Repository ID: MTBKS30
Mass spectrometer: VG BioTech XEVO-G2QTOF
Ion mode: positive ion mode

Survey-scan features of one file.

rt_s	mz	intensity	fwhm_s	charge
10	135.944	4.6e2	6	-
27	186.953	5.6e2	8	-
30	128.947	5.8e2	3	-
31	128.950	5.4e2	25	-
36	135.944	4.4e2	7	-
44	105.003	1.6e3	6	-
44	133.999	6.5e2	4	-
44	94.044	5.6e2	4	-
45	110.008	3.7e4	6	-
45	128.019	1.6e4	6	1
45	200.973	1.4e4	4	-
45	223.989	1.4e4	8	-
45	151.035	1.1e4	6	1
45	112.006	6.3e3	6	-
45	111.009	6.2e3	6	-
45	182.962	5.4e3	4	-
45	202.971	4.7e3	4	-
45	224.990	4.4e3	4	-
45	132.998	3.1e3	4	-
45	114.987	2.7e3	4	-
45	86.993	2.6e3	4	-
45	268.949	2.2e3	3	-
45	382.928	2.1e3	4	-
45	184.960	1.8e3	4	-
45	183.963	1.8e3	4	-
45	156.013	1.6e3	4	-
45	383.927	1.3e3	4	-
45	265.013	5.9e2	3	-
45	220.982	5.0e2	4	-
45	115.989	4.9e2	4	-
52	104.107	8.5e3	4	-
52	212.852	3.8e3	4	-
53	130.050	1.9e4	5	-
53	148.060	1.7e4	5	1
53	147.076	4.9e3	4	-
53	219.027	2.6e3	7	-
53	102.054	1.9e3	8	-
53	304.148	1.0e3	6	-
53	120.064	5.0e2	4	-
54	176.103	4.5e3	4	-
54	202.952	8.7e2	5	-
54	98.984	8.6e2	5	-
56	116.070	9.1e3	4	-
56	261.038	9.3e2	5	-
57	127.039	1.3e3	7	-
57	70.065	7.2e2	6	-
57	396.036	6.7e2	3	-
57	111.044	5.8e2	5	-
57	203.052	5.5e2	7	-
57	129.054	5.4e2	6	-
57	145.049	5.0e2	8	-
57	389.114	4.2e2	5	-
58	381.080	2.9e4	6	1
58	142.123	1.1e4	12	1
58	264.108	1.1e4	3	-
58	244.082	1.1e4	4	1
58	246.098	8.5e3	4	-
58	128.107	8.0e3	4	-
58	84.045	4.7e3	5	1
58	345.131	2.6e3	4	-
58	82.029	2.3e3	4	-
58	100.040	1.9e3	4	-
58	347.145	1.8e3	3	-
58	177.039	1.8e3	5	-
58	226.072	1.4e3	3	-
58	95.013	1.1e3	5	-
58	613.160	1.1e3	5	1
58	411.160	9.3e2	7	-
58	130.087	8.7e2	7	-
58	307.085	8.1e2	9	-
58	569.175	6.6e2	7	-
58	263.091	6.3e2	7	-
58	443.159	4.8e2	4	-
58	115.040	4.1e2	7	-
59	302.064	8.2e3	7	1
59	300.049	2.7e3	7	-
59	142.086	2.6e3	7	-
59	664.118	1.2e3	4	1
59	174.076	7.7e2	7	-
59	460.206	7.7e2	7	-
59	283.203	7.6e2	7	-
59	379.171	6.7e2	7	-
59	343.115	6.5e2	5	-
59	307.081	5.9e2	9	2
59	405.009	5.1e2	11	-
60	308.092	2.3e4	7	1
60	118.086	2.9e3	6	-
60	179.049	2.6e3	7	-
60	233.059	9.4e2	6	-
60	72.081	6.6e2	6	-
60	277.034	4.1e2	7	-
66	205.951	4.8e2	8	-
66	277.935	4.3e2	5	-
66	277.938	4.6e2	7	-
67	262.093	6.1e2	7	-
68	141.960	5.2e2	3	-
69	141.018	1.4e3	5	1
69	230.991	4.4e2	14	-
70	95.013	1.0e3	6	-
70	72.081	4.9e2	5	-
